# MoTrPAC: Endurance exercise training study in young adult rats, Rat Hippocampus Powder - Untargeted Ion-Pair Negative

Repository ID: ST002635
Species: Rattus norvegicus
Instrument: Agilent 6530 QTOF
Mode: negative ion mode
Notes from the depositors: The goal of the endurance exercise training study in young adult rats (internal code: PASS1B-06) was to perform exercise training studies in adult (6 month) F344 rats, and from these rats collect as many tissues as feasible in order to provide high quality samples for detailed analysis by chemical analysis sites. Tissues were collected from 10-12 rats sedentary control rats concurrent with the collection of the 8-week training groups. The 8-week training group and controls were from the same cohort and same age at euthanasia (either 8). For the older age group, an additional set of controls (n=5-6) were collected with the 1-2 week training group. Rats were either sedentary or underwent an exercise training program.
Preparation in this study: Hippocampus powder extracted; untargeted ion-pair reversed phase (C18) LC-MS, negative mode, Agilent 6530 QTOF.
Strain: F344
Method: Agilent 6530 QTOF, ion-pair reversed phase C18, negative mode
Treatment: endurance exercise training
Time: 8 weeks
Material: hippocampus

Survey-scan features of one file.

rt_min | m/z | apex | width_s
7.23 | 576.031 | 4.1e3 | 10
7.23 | 196.029 | 3.7e3 | 8
7.23 | 954.615 | 2.3e3 | 8
7.23 | 783.063 | 1.6e3 | 12
7.23 | 859.137 | 1.6e3 | 5
7.23 | 798.025 | 1.2e3 | 14
7.23 | 718.021 | 1.2e3 | 9
7.23 | 826.107 | 1.2e3 | 11
7.23 | 612.568 | 1.1e3 | 8
7.23 | 842.072 | 1.1e3 | 9
7.23 | 1083.126 | 1.0e3 | 10
7.25 | 638.025 | 3.8e3 | 10
7.25 | 1015.639 | 3.2e3 | 9
7.25 | 952.140 | 2.6e3 | 7
7.25 | 700.075 | 2.2e3 | 9
7.25 | 804.043 | 1.6e3 | 11
7.25 | 766.086 | 1.2e3 | 11
7.27 | 802.025 | 1.6e3 | 9
7.27 | 603.049 | 1.5e3 | 13
7.27 | 764.031 | 1.4e3 | 11
7.27 | 674.337 | 1.2e3 | 7
7.27 | 880.031 | 1.1e3 | 12
7.27 | 119.947 | 1.1e3 | 6
7.27 | 831.135 | 1.0e3 | 10
7.28 | 61.989 | 3.9e3 | 15
7.28 | 726.042 | 2.0e3 | 11
7.28 | 563.039 | 1.8e3 | 15
7.28 | 508.109 | 1.5e3 | 7
7.30 | 322.045 | 4.9e3 | 11
7.30 | 1127.091 | 2.2e3 | 9
7.30 | 1064.070 | 1.8e3 | 7
7.30 | 960.074 | 1.3e3 | 6
7.30 | 1086.125 | 1.2e3 | 3
7.30 | 629.127 | 1.2e3 | 8
7.30 | 829.083 | 1.2e3 | 7
7.30 | 1141.104 | 1.1e3 | 6
7.30 | 1043.080 | 1.0e3 | 7
7.32 | 259.023 | 4.2e3 | 8
7.32 | 1029.114 | 2.4e3 | 6
7.32 | 1023.099 | 2.1e3 | 9
7.32 | 984.000 | 1.5e3 | 17
7.32 | 566.107 | 1.5e3 | 12
7.33 | 645.096 | 4.6e3 | 7
7.33 | 1105.108 | 2.1e3 | 8
7.33 | 966.096 | 1.7e3 | 9
7.33 | 358.947 | 1.6e3 | 13
7.33 | 420.017 | 1.3e3 | 9
7.35 | 519.053 | 4.3e3 | 8
7.35 | 407.022 | 1.4e3 | 7
7.35 | 864.086 | 1.4e3 | 6
7.35 | 927.107 | 1.2e3 | 6
7.35 | 905.125 | 1.2e3 | 4
7.37 | 604.056 | 3.6e3 | 8
7.37 | 1051.949 | 1.9e3 | 33
7.37 | 502.015 | 1.3e3 | 12
7.37 | 173.011 | 1.1e3 | 7
7.38 | 667.082 | 1.1e3 | 10
7.38 | 445.010 | 1.1e3 | 7
7.38 | 508.032 | 1.0e3 | 11
7.40 | 463.012 | 2.1e3 | 11
7.40 | 404.047 | 2.0e3 | 12
7.40 | 141.017 | 1.3e3 | 14
7.40 | 498.984 | 1.3e3 | 12
7.40 | 982.028 | 1.3e3 | 10
7.40 | 119.948 | 1.1e3 | 4
7.40 | 580.987 | 1.1e3 | 10
7.42 | 422.999 | 1.9e3 | 13
7.42 | 516.956 | 1.2e3 | 25
7.42 | 520.993 | 1.1e3 | 11
7.42 | 527.013 | 1.0e3 | 10
7.43 | 381.009 | 1.6e3 | 16
7.43 | 700.117 | 1.6e3 | 7
7.43 | 276.941 | 1.3e3 | 28
7.43 | 622.972 | 1.1e3 | 11
7.45 | 556.967 | 1.2e3 | 4
7.45 | 171.986 | 1.1e3 | 8
7.47 | 346.296 | 1.1e3 | 40
7.48 | 481.010 | 4.6e3 | 9
7.48 | 511.019 | 2.3e3 | 6
7.48 | 552.063 | 1.5e3 | 11
7.48 | 474.972 | 1.0e3 | 7
7.50 | 229.012 | 4.5e3 | 11
7.50 | 103.004 | 2.4e3 | 6
7.50 | 985.011 | 1.3e3 | 5
7.50 | 892.119 | 1.3e3 | 8
7.50 | 281.080 | 1.3e3 | 12
7.51 | 711.028 | 1.9e3 | 9
7.51 | 606.998 | 1.8e3 | 7
7.51 | 578.994 | 1.6e3 | 10
7.51 | 733.010 | 1.6e3 | 8
7.51 | 572.990 | 1.6e3 | 22
7.51 | 187.981 | 1.3e3 | 10
7.51 | 591.003 | 1.3e3 | 4
7.51 | 1024.007 | 1.3e3 | 10
7.51 | 914.101 | 1.2e3 | 15
7.51 | 452.976 | 1.2e3 | 5
7.53 | 350.109 | 3.0e3 | 9
7.53 | 580.129 | 2.6e3 | 7
7.53 | 465.004 | 2.0e3 | 6
7.53 | 502.996 | 1.8e3 | 12
